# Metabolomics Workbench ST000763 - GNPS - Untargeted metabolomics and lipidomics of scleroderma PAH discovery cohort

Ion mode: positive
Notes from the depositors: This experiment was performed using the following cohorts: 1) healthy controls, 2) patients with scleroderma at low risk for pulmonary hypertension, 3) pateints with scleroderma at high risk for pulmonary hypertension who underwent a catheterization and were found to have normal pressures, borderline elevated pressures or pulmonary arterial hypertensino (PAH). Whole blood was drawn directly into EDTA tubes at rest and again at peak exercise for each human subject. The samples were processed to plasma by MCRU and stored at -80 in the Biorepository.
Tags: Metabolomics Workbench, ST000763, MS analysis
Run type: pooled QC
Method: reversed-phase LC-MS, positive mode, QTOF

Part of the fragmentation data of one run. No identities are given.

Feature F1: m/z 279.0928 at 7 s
m/z	Intensität %
98.9759	100
158.9967	64
279.0916	60
159.0325	48
201.0450	28
219.0538	20
149.0229	15
219.0898	10
219.0173	8
177.0057	4
205.0834	3
54.9881	2
171.0337	2

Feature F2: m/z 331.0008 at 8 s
m/z	Intensität %
330.9989	100
98.9856	89
314.1519	41
252.9941	34
206.0973	23
176.9906	22
174.9917	19
149.0189	12
91.0547	9
226.9203	8
128.9573	6
88.1145	3
254.9936	3

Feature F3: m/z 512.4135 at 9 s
m/z	Intensität %
512.4160	100
327.1989	34
495.3953	25
133.0876	12
177.1127	6
459.3466	3
89.0647	3
89.0584	3
221.1374	2
212.9369	2

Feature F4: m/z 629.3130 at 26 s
m/z	Intensität %
629.3076	100
331.0999	31
343.1050	16
303.1148	11
409.1641	9
425.1291	7
349.1166	6
425.1460	6
391.1394	4
569.1968	4
349.0779	4
426.1336	4
569.0806	3
597.2461	3
569.0504	3
261.1118	3
269.1401	3
325.1301	2

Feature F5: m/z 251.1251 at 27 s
m/z	Intensität %
209.1168	100
251.1263	66
149.0252	15
135.0473	13
139.0405	11
153.0592	11
121.0314	10
191.1074	9
133.0642	7
59.0547	7
233.1068	6
107.0866	4
177.0556	4
135.0809	4
123.0862	4
98.9811	3

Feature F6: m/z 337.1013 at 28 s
m/z	Intensität %
337.0976	100
277.0620	25
279.0940	16
279.0343	14
160.9973	8
255.1152	3

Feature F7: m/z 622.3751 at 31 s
m/z	Intensität %
622.3709	100
219.1745	96
387.1803	14
404.2032	3

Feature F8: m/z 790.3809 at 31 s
m/z	Intensität %
387.1801	100
404.2069	57
790.3768	22
267.1220	8
105.0708	6
121.0654	3
369.1667	2
281.1026	2

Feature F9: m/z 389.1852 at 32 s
m/z	Intensität %
389.1901	100
105.0701	67
106.0750	25
107.0777	14
88.1138	13
123.0778	8
371.2175	8
227.0914	8
329.1837	5
294.1855	5
160.0773	5
282.0992	5
122.0646	4
269.1411	3
143.1545	3
201.0548	3
70.0390	3
209.0839	2

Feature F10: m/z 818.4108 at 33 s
m/z	Intensität %
415.2118	100
432.2384	44
387.1808	27
818.4099	22
404.2072	14
119.0858	11
281.1384	6
135.0800	3

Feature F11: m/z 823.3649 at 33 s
m/z	Intensität %
437.1934	100
823.3654	25
409.1607	23

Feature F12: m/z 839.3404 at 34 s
m/z	Intensität %
453.1665	100
425.1361	26
839.3360	16
437.1930	6

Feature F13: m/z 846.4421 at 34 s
m/z	Intensität %
415.2102	100
432.2369	47
846.4379	16
281.1384	14
119.0860	14
135.0810	6
397.2012	5
295.1181	4

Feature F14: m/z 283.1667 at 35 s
m/z	Intensität %
98.9846	100
153.0301	91
283.1631	79
171.0426	47
209.0950	37
227.1072	30
102.9695	26
265.2093	17
155.0434	15
55.0587	10
80.9758	8
209.1073	7
135.0725	6
134.0681	6
55.0549	6
67.0589	6
265.1455	6
265.1846	6

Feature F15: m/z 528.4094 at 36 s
m/z	Intensität %
528.4100	100
415.2086	64
327.2017	39
119.0848	37
493.3806	24
468.1334	23
511.3645	19
468.1133	19
260.0059	16
133.0856	12
177.1161	10
511.3739	9
475.3700	9
239.1521	9
394.0777	8
283.1751	8
334.0695	6
405.3203	6

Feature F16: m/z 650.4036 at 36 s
m/z	Intensität %
650.3994	100
219.1746	71
415.2082	24
437.1963	13
432.2354	6
236.1371	6
119.0850	6
633.3129	3
135.0780	3
235.1842	3
633.2690	3
236.1956	3
203.1501	3
153.0647	2
415.2609	2
387.1806	2
267.1154	1

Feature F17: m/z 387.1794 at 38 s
m/z	Intensität %
331.1299	100
105.0715	93
175.0160	37
121.0645	17
275.0659	11
267.1207	7
231.0798	6
93.0713	5
147.0686	4
77.0415	3
129.0590	3
79.0564	3
219.1355	3
103.0582	3
69.0380	2
119.0512	2
111.0450	2
201.1281	2

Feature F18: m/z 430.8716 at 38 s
m/z	Intensität %
133.0662	100
297.1315	82
415.2084	41
414.1992	40
395.2904	27
279.1250	17
119.0883	17
413.3028	11
120.0949	6
151.0791	6
147.0619	5
367.3062	5
177.1368	5
279.1477	4
129.0556	4
105.0723	4
415.2349	4
135.0769	3

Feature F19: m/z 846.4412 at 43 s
m/z	Intensität %
415.2104	100
432.2371	40
846.4385	14
119.0866	12
281.1392	11
135.0815	5
397.2011	3
295.1187	3

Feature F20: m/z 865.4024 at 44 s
m/z	Intensität %
451.2088	100
437.1909	40
865.4079	34
453.1698	5

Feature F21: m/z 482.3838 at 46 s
m/z	Intensität %
447.3459	100
465.3542	83
429.3342	77
465.1777	49
422.2223	46
411.3263	46
401.3408	27
331.1280	15
387.3267	13
430.1983	12
433.1604	11
387.1881	10
393.3129	10
305.2360	8
403.3574	7
421.2201	7
419.3536	6
345.2800	6

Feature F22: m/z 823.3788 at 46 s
m/z	Intensität %
437.1927	100
823.3757	38
409.1726	20

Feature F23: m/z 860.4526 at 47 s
m/z	Intensität %
429.2255	100
446.2528	51
415.2119	19
860.4506	15
432.2379	7
119.0857	7
133.1017	5
281.1374	4
295.1528	3
726.3150	2
474.2676	2

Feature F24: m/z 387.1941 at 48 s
m/z	Intensität %
387.1948	100
331.1303	83
370.1863	78
314.1234	57
175.0164	34
313.1216	23
275.0729	12
231.0765	8
227.0443	8
83.0507	7
105.0707	7
327.0655	7
258.0602	6
133.0634	5
257.0571	4
327.0948	3
176.0178	3
57.0733	3

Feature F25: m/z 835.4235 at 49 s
m/z	Intensität %
421.2179	100
835.4132	55
437.1937	36
287.1468	3
421.1667	3
420.2123	2

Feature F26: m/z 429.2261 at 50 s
m/z	Intensität %
429.2259	100
119.0873	43
133.1010	39
369.1897	20
369.1731	18
313.1186	18
149.0985	8
117.0774	8
147.0812	6
59.0628	5
175.0145	4
91.0543	2
135.0823	2
83.0518	2
69.0369	1

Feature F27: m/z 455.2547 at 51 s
m/z	Intensität %
455.2543	100
59.0640	22
239.1523	2
402.3127	2
438.3251	1
395.2182	1
335.1804	1
133.0884	1
420.3174	1
119.0862	1

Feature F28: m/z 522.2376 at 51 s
m/z	Intensität %
449.1483	100
393.0874	41
522.2363	14
337.0268	13
505.2138	7
260.9946	5
437.1920	5

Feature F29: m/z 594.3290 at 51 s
m/z	Intensität %
594.3320	100
538.2682	11
88.1140	10
451.1602	3
577.1350	2
102.1312	1
592.4426	1
577.2704	1
437.2068	1
534.2952	1

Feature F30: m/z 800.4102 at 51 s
m/z	Intensität %
415.2117	100
369.1827	40
432.2393	20
386.2121	16
800.4138	15
313.1220	11
281.1371	7
119.0872	6
399.1939	5
397.1977	3
416.2353	3
219.1022	2
385.1974	2

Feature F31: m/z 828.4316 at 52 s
m/z	Intensität %
414.2278	100
397.2004	96
415.2104	33
828.4304	27
119.0859	17
460.2685	16
432.2401	14
263.1280	14
437.1949	3
438.1931	2
416.2162	2
247.1334	2
281.1386	2

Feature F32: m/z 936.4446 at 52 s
m/z	Intensität %
415.2115	100
449.1487	54
936.4387	51
522.2374	28
432.2378	20
437.1956	14
505.2196	13
522.1723	10
119.0857	7
281.1398	6
393.0837	6
466.1703	3
876.4100	3

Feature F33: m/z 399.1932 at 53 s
m/z	Intensität %
343.1295	100
399.1938	61
287.0709	24
338.9764	18
119.0873	17
338.9602	14
235.1501	12
299.1651	9
283.1096	8
256.9646	6
129.0704	6
321.2042	5
175.0204	5
227.0464	5
83.0497	4
339.2221	3
256.9562	3
128.0585	3

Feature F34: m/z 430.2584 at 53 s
m/z	Intensität %
133.0654	100
430.2586	77
251.1284	68
413.1982	39
279.1238	26
88.1135	24
263.1302	12
385.2033	7
395.1880	7
119.0889	4
151.0740	3

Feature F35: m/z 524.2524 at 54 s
m/z	Intensität %
451.1626	100
395.1001	20
524.2533	14
331.1313	12
387.1927	8
433.1549	8
377.0896	5
507.2359	3
450.1500	3
507.2163	3
339.0344	2

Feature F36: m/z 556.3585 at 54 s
m/z	Intensität %
556.3635	100
483.1827	21
521.4189	10
457.2617	10
161.1342	7
100.1134	7
119.0872	7
482.1799	6
427.1178	6
539.2395	6
371.2201	5
327.2013	5
195.0410	4
263.1254	3
539.4180	3
261.1101	3
496.2190	3
426.1210	3

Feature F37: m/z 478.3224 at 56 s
m/z	Intensität %
478.3207	100
433.1758	12
461.2195	9
434.2623	5
119.0857	5
353.1873	3
437.1973	2
443.3118	1
449.2863	1
437.1855	1
395.2390	1
165.0313	1
329.1930	1
448.2669	1
476.8137	1
329.2034	1
433.1998	1
297.1219	1

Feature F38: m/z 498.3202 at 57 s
m/z	Intensität %
498.3136	100
102.1292	30
438.1955	23
425.1196	17
481.1772	16
133.0639	11
100.1127	11
372.9722	9
195.0446	8
481.3472	7
437.1929	6
101.1100	6
283.1781	3
481.3751	3
425.1021	3
186.2167	2
397.1133	2
481.2048	1

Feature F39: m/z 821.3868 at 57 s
m/z	Intensität %
407.1837	100
437.1937	90
821.3833	35
479.2422	6
453.1739	4

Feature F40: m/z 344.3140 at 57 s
m/z	Intensität %
327.0787	100
163.0768	26
327.0081	20
164.0779	19
344.3144	11
174.9942	8
233.0399	8
98.9864	8
250.9997	7
105.0353	7
215.0260	5
228.0898	5
309.2755	4
152.0624	4
157.1053	4
153.0717	4
327.2177	4
133.0899	3

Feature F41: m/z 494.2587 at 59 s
m/z	Intensität %
184.0730	100
477.2281	6
336.1321	5
125.0000	5
476.3040	5
477.1577	4
311.2722	4
88.1138	3
86.1008	3
477.3407	2

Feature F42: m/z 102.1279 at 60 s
m/z	Intensität %
102.1300	100
60.0476	49
60.0841	22
74.1011	3
58.0680	3

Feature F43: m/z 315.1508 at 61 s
m/z	Intensität %
150.0271	100
91.0551	93
151.0264	78
149.0228	69
92.0573	61
315.1529	60
133.0673	32
206.0869	24
93.0639	19
207.0850	18
241.0774	11
197.0947	10
194.9576	7
122.0354	5
121.0248	3

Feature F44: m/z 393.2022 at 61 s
m/z	Intensität %
393.2024	100
335.1277	12
335.1049	8
272.9506	7
271.9348	7
310.1523	5
219.1686	4
352.1889	3
337.0118	3

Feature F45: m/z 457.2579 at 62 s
m/z	Intensität %
161.1301	100
337.2082	66
133.0993	59
119.0846	30
59.0638	22
281.1398	10
135.0810	9
440.2772	8
89.1216	7
88.1087	7
337.2316	5
177.1302	5
156.1355	5
88.1238	4
135.0899	2

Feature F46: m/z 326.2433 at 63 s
m/z	Intensität %
98.9843	100
309.2017	100
133.0649	72
267.1775	72
155.0461	54
277.1801	49
59.0627	39
211.1054	29
231.1752	25
88.1135	24
326.2446	24
221.1078	22
193.1202	20
253.1382	20
211.1148	18
159.0757	16
183.0776	14
60.0835	14

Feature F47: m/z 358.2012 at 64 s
m/z	Intensität %
358.2013	100
341.0928	54
313.1421	45
149.0227	25
205.0888	13
256.9676	10
91.0539	9
229.0408	6
152.0611	5
173.1350	5
341.1857	4
196.9181	4
228.1038	4
247.0557	3
281.0430	2
265.0687	2
177.0917	1
341.1999	1

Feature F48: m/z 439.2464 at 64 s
m/z	Intensität %
119.0842	100
261.1131	72
422.3253	31
133.0697	29
439.2521	16
88.1122	13
179.0778	12
173.0787	11
101.1122	6
214.9516	6
127.0677	5
338.2155	4
59.0654	3

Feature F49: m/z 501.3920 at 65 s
m/z	Intensität %
419.1855	100
483.2710	44
59.0626	29
119.0876	22
456.2985	22
415.1943	21
466.3714	16
360.2587	14
156.1372	13
415.2144	12
465.3759	10
360.2822	8
359.2515	8
483.2936	8
88.1183	6
102.1342	4
86.0974	4
442.2599	3

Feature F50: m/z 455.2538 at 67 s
m/z	Intensität %
455.2527	100
59.0628	77
419.3489	3
133.1042	2

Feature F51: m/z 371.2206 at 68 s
m/z	Intensität %
289.1539	100
59.0639	43
159.0198	26
157.0980	19
233.0936	18
185.1358	14
119.0911	7
177.0300	7
59.0917	5
145.1002	4
215.0854	2

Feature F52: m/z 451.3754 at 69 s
m/z	Intensität %
415.3509	100
434.1557	53
331.1324	22
387.3245	20
434.1834	16
434.3275	14
207.1347	11
433.3464	11
433.3625	11
391.1567	10
391.1685	10
209.1642	10
219.1658	8
398.3319	7
173.0805	7
377.0904	7
119.0827	6
171.0781	5

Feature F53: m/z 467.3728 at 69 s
m/z	Intensität %
467.3659	100
431.3501	47
449.3584	24
403.3500	17
389.3423	16
403.3723	11
413.3295	10
407.1607	10
291.2317	6
407.1778	6
307.2637	5
133.0643	5
95.0825	5
450.3671	5
450.1815	5
421.3613	4
385.3542	4
185.1328	4

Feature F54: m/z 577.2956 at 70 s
m/z	Intensität %
577.2883	100
419.1805	11
59.0640	10
517.1846	3
401.2570	2
495.1978	2
517.3163	2
494.3261	2
173.0721	1
559.3879	1
315.1652	1

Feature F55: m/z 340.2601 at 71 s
m/z	Intensität %
74.0973	100
133.0673	36
323.2563	26
280.2137	19
206.1242	16
197.1260	12
98.9773	11
88.1166	8
149.0139	7
298.1563	5
298.1807	5
149.0251	3
105.0747	3

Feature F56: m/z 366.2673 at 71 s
m/z	Intensität %
88.1123	100
366.2646	37
279.0928	17
282.1858	5
331.2568	5
100.1135	5
349.2693	2
98.9843	2
349.2972	2
267.1652	2
201.0502	2

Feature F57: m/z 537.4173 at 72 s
m/z	Intensität %
520.2415	100
519.4055	82
394.0857	59
537.4099	59
501.4024	55
123.0896	37
450.1576	36
520.4103	36
502.3929	35
501.3784	32
393.0999	31
520.2163	26
393.0822	26
279.2317	17
479.2025	17
399.3076	16
295.2462	13
277.2059	13

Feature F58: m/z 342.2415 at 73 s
m/z	Intensität %
342.2448	100
301.1450	100
325.2743	45
157.1027	15
88.1151	10
233.2236	8
175.1127	7
95.0886	5
81.0700	2

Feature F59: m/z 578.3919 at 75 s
m/z	Intensität %
520.3395	100
184.0729	15
578.3897	13
502.3276	6
561.2762	2
451.1656	2

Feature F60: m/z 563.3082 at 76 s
m/z	Intensität %
343.1960	100
550.3133	51
104.1096	48
533.7638	33
59.0610	11
